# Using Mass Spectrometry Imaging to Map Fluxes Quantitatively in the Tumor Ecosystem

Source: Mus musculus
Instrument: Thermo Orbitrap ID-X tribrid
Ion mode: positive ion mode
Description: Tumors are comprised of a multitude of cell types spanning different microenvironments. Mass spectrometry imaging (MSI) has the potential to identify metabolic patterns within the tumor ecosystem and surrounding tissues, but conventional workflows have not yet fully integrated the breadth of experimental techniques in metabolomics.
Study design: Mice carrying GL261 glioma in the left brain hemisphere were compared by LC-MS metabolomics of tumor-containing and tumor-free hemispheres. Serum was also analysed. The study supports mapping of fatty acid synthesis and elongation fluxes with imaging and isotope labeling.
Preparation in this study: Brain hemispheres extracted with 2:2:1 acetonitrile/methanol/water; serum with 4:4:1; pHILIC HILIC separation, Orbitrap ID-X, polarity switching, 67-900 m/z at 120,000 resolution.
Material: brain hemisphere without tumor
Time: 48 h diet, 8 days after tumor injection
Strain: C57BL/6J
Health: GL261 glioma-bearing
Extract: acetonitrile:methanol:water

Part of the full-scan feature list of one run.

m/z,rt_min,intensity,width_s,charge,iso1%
195.123,9.17,4.3e3,23,-,-
90.055,9.17,4.0e3,38,-,-
109.076,9.20,1.5e4,9,-,-
126.102,9.20,1.5e4,8,-,-
341.003,9.23,6.5e4,9,-,-
516.967,9.23,1.2e4,11,-,-
104.071,9.27,1.5e4,15,-,-
177.975,9.27,1.2e4,25,-,-
93.040,9.27,9.2e3,12,-,-
97.991,9.27,7.9e3,13,-,-
80.049,9.30,1.5e4,15,-,-
113.107,9.30,1.0e4,11,-,-
265.112,9.30,8.8e3,17,-,-
139.018,9.30,6.6e3,38,-,-
157.028,9.30,6.1e3,58,-,-
199.180,9.30,5.5e3,89,-,-
113.071,9.30,4.9e3,15,-,-
107.060,9.30,3.4e3,64,-,-
202.967,9.30,3.3e3,101,-,-
105.055,9.30,2.6e3,13,-,-
110.079,9.30,2.4e3,10,-,-
130.159,9.33,1.4e4,17,-,-
190.107,9.33,7.8e3,17,-,-
273.955,9.33,6.4e3,52,-,-
86.060,9.33,6.0e3,12,-,-
134.117,9.33,4.8e3,17,-,-
760.585,9.33,3.7e3,80,-,-
234.077,9.33,3.5e3,31,-,-
126.103,9.36,4.4e4,17,1,7
212.092,9.36,4.3e4,35,-,-
178.975,9.36,1.4e4,10,-,-
164.128,9.36,9.1e3,25,-,-
152.070,9.36,7.3e3,12,-,-
103.131,9.36,3.1e3,45,-,-
109.076,9.39,3.4e4,19,-,-
110.071,9.39,2.4e4,58,-,-
104.037,9.39,1.6e4,21,-,-
145.134,9.39,1.2e4,29,-,-
121.086,9.39,1.0e4,19,-,-
112.050,9.39,8.0e3,8,-,-
89.060,9.39,6.2e3,27,-,-
188.070,9.39,5.2e3,23,-,-
714.642,9.39,4.9e3,14,-,-
729.810,9.39,4.6e3,10,-,-
280.994,9.39,3.7e3,74,-,-
106.052,9.39,3.5e3,16,-,-
129.102,9.39,3.4e3,21,-,-
72.081,9.43,5.2e3,40,-,-
97.076,9.43,4.1e3,27,-,-
132.055,9.43,3.5e3,21,-,-
122.095,9.46,1.6e4,23,-,-
105.045,9.46,1.5e4,105,-,-
87.044,9.46,8.5e3,10,-,-
175.144,9.46,6.5e3,10,-,-
414.862,9.46,5.0e3,100,-,-
151.096,9.46,3.4e3,19,-,-
127.087,9.46,3.2e3,86,-,-
82.048,9.46,2.7e3,16,-,-
93.040,9.49,1.0e4,16,-,-
103.075,9.49,5.0e3,10,-,-
144.982,9.52,6.0e4,27,-,-
394.891,9.52,4.5e4,280,-,-
203.086,9.52,1.3e4,250,-,-
139.123,9.52,8.6e3,23,-,-
139.018,9.52,4.7e3,14,-,-
222.149,9.52,3.5e3,172,-,-
90.021,9.52,3.0e3,21,-,-
123.040,9.52,2.9e3,33,-,-
259.975,9.52,2.7e3,49,-,-
93.045,9.56,7.4e3,29,-,-
188.070,9.56,5.7e3,10,-,-
86.060,9.56,5.6e3,16,-,-
130.086,9.56,4.8e3,29,-,-
530.903,9.56,3.4e3,57,-,-
218.222,9.56,3.4e3,37,-,-
152.071,9.59,2.0e4,33,-,-
369.250,9.59,4.2e3,16,-,-
141.051,9.59,3.1e3,64,-,-
411.918,9.62,1.7e4,205,-,-
131.118,9.62,6.5e3,10,-,-
214.927,9.62,6.3e3,99,-,-
132.102,9.62,5.7e3,12,-,-
456.909,9.62,3.7e3,55,-,-
185.128,9.62,3.5e3,14,-,-
150.055,9.62,3.5e3,52,-,-
203.147,9.62,2.9e3,16,-,-
110.060,9.62,2.8e3,10,-,-
420.888,9.62,2.6e3,10,-,-
374.917,9.65,6.7e4,238,-,-
81.045,9.65,6.4e4,41,-,-
550.881,9.65,4.9e4,284,-,-
203.150,9.65,3.5e4,14,1,11
138.091,9.65,1.8e4,35,-,-
74.096,9.65,1.6e4,25,-,-
104.037,9.65,1.4e4,27,-,-
145.134,9.65,1.3e4,31,-,-
90.091,9.65,1.3e4,37,-,-
121.966,9.65,1.2e4,33,-,-
393.907,9.65,9.5e3,204,-,-
112.050,9.65,8.3e3,8,-,-
